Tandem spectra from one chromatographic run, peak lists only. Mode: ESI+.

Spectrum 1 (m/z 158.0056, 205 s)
138.9903  100 / 134.0111  9 / 131.9738  10 / 130.9810  20 / 125.0018  29 /
120.9802  16 / 116.9660  9 / 113.0359  10 / 106.9921  16 / 102.9706  13 /
97.0084  45 / 84.9607  70 / 58.0681  33 / 56.9675  91

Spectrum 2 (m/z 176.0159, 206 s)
176.0121  3 / 158.0015  2 / 152.9964  4 / 148.0178  6 / 134.9861  3 /
130.0073  5 / 125.0023  46 / 116.9761  42 / 106.9921  78 / 97.0082  100 /
88.9821  3 / 78.9982  30 / 72.9881  4 / 63.0044  6

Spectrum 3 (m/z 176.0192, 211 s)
158.0017  3 / 152.9967  3 / 148.0178  6 / 134.9861  3 / 130.0073  5 /
125.0024  43 / 120.0236  2 / 116.9761  38 / 106.9921  74 / 97.0083  100 /
88.9822  3 / 78.9983  26 / 72.9879  4 / 63.0044  6

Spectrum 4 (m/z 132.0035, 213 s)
126.9683  17 / 122.9635  7 / 113.9635  37 / 108.9587  18 / 105.0150  11 /
97.0291  72 / 96.0101  100 / 90.9481  11 / 88.0239  45 / 87.0051  56 /
79.0196  7 / 78.0004  14 / 72.9391  16 / 56.9673  96

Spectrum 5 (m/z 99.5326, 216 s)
97.0080  100 / 78.9989  10 / 60.0471  34 / 56.9674  27

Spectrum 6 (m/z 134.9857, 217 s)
118.0336  4 / 116.9652  11 / 110.9953  6 / 99.0249  4 / 97.0080  5 /
94.0459  12 / 92.0435  8 / 90.0399  4 / 89.0404  31 / 81.0346  9 /
80.0358  56 / 74.9770  5 / 71.0311  18 / 56.9674  100

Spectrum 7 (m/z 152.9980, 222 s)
131.9733  3 / 125.0020  27 / 123.0139  2 / 120.0237  2 / 116.9759  9 /
113.9635  4 / 106.9920  18 / 97.0288  3 / 97.0083  100 / 96.0100  7 /
88.9819  5 / 87.0051  5 / 78.9983  25 / 56.9674  9

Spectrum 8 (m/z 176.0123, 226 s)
176.0122  3 / 158.0019  3 / 152.9966  4 / 148.0177  7 / 134.9860  3 /
130.0071  5 / 125.0022  46 / 116.9760  41 / 106.9921  81 / 97.0082  100 /
88.9822  4 / 78.9983  29 / 72.9881  4 / 63.0044  6

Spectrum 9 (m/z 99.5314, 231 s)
97.0080  100 / 88.0245  5 / 78.9980  9 / 62.9309  8 / 60.0469  19 /
56.9676  26

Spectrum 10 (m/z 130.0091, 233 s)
126.9688  11 / 122.9641  7 / 113.9633  39 / 105.0149  14 / 97.0293  70 /
96.0101  100 / 88.0245  36 / 87.0053  71 / 79.0193  5 / 78.0002  10 /
74.9773  6 / 72.9381  5 / 68.9953  4 / 56.9677  57

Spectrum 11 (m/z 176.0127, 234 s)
176.0122  3 / 158.0014  3 / 152.9967  4 / 148.0177  7 / 134.9860  3 /
130.0074  5 / 125.0023  47 / 116.9760  42 / 106.9921  81 / 97.0082  100 /
88.9823  3 / 78.9982  30 / 72.9880  4 / 63.0043  5

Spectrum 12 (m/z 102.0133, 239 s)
100.0761  50 / 97.0304  27 / 90.0378  9 / 84.0825  10 / 83.0156  8 /
80.0356  29 / 71.0303  18 / 60.0473  100 / 59.0516  27 / 56.9678  7 /
45.0378  13

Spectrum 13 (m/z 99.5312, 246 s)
97.0080  100 / 90.0216  3 / 80.9935  10 / 60.9872  5 / 60.0466  48 /
59.0516  28 / 58.0320  8 / 56.9674  23

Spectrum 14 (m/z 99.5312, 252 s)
97.0082  100 / 80.9743  10 / 62.9305  4 / 60.0471  45 / 59.0513  17 /
56.9678  29

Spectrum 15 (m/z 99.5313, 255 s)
97.0082  100 / 88.0243  8 / 83.0377  3 / 78.9988  11 / 61.0415  4 /
60.0470  52 / 56.9675  23 / 46.0332  4

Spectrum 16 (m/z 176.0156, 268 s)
176.0119  3 / 158.0017  3 / 152.9963  3 / 148.0176  5 / 134.9859  3 /
130.0072  4 / 125.0022  42 / 116.9760  39 / 106.9920  75 / 97.0082  100 /
88.9819  3 / 78.9982  29 / 72.9878  4 / 63.0042  6

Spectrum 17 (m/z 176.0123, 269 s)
176.0118  3 / 158.0016  3 / 152.9962  4 / 148.0174  6 / 134.9859  3 /
130.0072  5 / 125.0022  44 / 116.9759  41 / 106.9920  81 / 97.0082  100 /
88.9819  3 / 78.9982  31 / 72.9880  4 / 63.0043  6

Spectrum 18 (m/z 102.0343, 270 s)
100.0758  43 / 97.0090  13 / 89.0404  13 / 80.0358  22 / 74.0978  8 /
71.9528  9 / 71.0303  9 / 69.0339  5 / 60.0468  100 / 59.0521  60 /
56.9676  16 / 45.0370  8

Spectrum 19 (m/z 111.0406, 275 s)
108.9595  4 / 105.0145  4 / 99.9475  3 / 97.0291  22 / 96.0099  34 /
92.9855  4 / 88.0245  11 / 84.0676  2 / 81.9389  2 / 79.0191  3 /
56.9675  100 / 53.0418  4

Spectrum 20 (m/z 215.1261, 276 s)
215.1232  20 / 176.0120  82 / 166.0278  18 / 162.0056  13 / 158.0016  67 /
150.0128  9 / 148.0173  17 / 138.9903  39 / 125.0019  100 / 120.9804  9 /
116.9759  45 / 106.9921  86 / 97.0082  31 / 84.9606  56

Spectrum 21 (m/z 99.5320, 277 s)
97.0080  38 / 95.0188  3 / 88.0240  6 / 69.0359  5 / 60.9883  5 /
60.0469  100 / 59.0519  37 / 56.9676  45 / 55.0574  18

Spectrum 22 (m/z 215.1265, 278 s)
215.1242  25 / 176.0120  82 / 166.0280  17 / 162.0062  12 / 158.0018  76 /
150.0131  13 / 148.0176  27 / 138.9906  32 / 130.0073  14 / 125.0021  100 /
116.9761  49 / 106.9921  91 / 97.0082  32 / 84.9605  54

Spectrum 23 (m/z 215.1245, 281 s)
215.1234  24 / 176.0121  79 / 166.0281  21 / 162.0060  11 / 158.0016  70 /
150.0130  14 / 148.0177  25 / 138.9904  29 / 130.0073  10 / 125.0021  100 /
116.9762  51 / 106.9920  98 / 97.0080  32 / 84.9606  53

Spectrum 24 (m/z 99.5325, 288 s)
97.0087  49 / 83.0864  5 / 82.0668  4 / 80.9734  8 / 60.9893  8 /
60.0469  100 / 56.9672  33 / 55.0566  9

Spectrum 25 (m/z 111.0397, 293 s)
108.9586  9 / 105.0134  4 / 97.0293  21 / 96.0102  34 / 95.0117  7 /
92.9879  5 / 91.0585  3 / 88.0254  15 / 87.0056  20 / 82.0674  3 /
74.9776  7 / 69.0457  4 / 56.9674  100 / 46.0305  2

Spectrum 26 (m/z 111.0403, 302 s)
108.9587  6 / 105.0148  12 / 97.0297  6 / 96.0102  43 / 92.9880  3 /
82.9984  2 / 80.0352  4 / 74.9772  12 / 71.0508  2 / 69.0706  5 /
67.0564  7 / 56.9674  100 / 55.0574  6

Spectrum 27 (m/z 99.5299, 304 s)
97.0082  29 / 95.0210  8 / 83.0872  4 / 78.9996  8 / 60.0472  100 /
56.9680  45 / 45.0381  4

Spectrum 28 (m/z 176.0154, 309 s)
176.0125  3 / 158.0017  3 / 152.9965  4 / 148.0179  6 / 134.9861  3 /
130.0073  5 / 125.0023  45 / 116.9761  42 / 106.9922  83 / 97.0083  100 /
88.9821  4 / 78.9983  32 / 72.9879  4 / 63.0044  6

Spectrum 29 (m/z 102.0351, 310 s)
100.0760  38 / 97.0288  16 / 89.0409  14 / 83.0861  6 / 83.0395  4 /
80.0370  19 / 74.0989  10 / 71.0312  15 / 61.0502  5 / 61.0305  25 /
60.0472  100 / 59.0519  54 / 58.0679  44 / 55.0575  13

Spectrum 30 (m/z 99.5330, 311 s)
97.0083  32 / 80.9744  9 / 73.0648  4 / 60.0467  100 / 59.0519  56 /
58.0683  12 / 56.9676  64 / 53.0419  6

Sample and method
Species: Taonia atomaria
MS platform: LCMS-qTOF
Preparation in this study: Algal surface extracted for 5 s in methanol; analysed by LC-qTOF mass spectrometry.
Extract: methanol, 5 s surface dip
Material: algal surface extract
Data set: Taonia atomaria EMPREINTES project
Tags: Seaweed Surface Metabolomics
Accession: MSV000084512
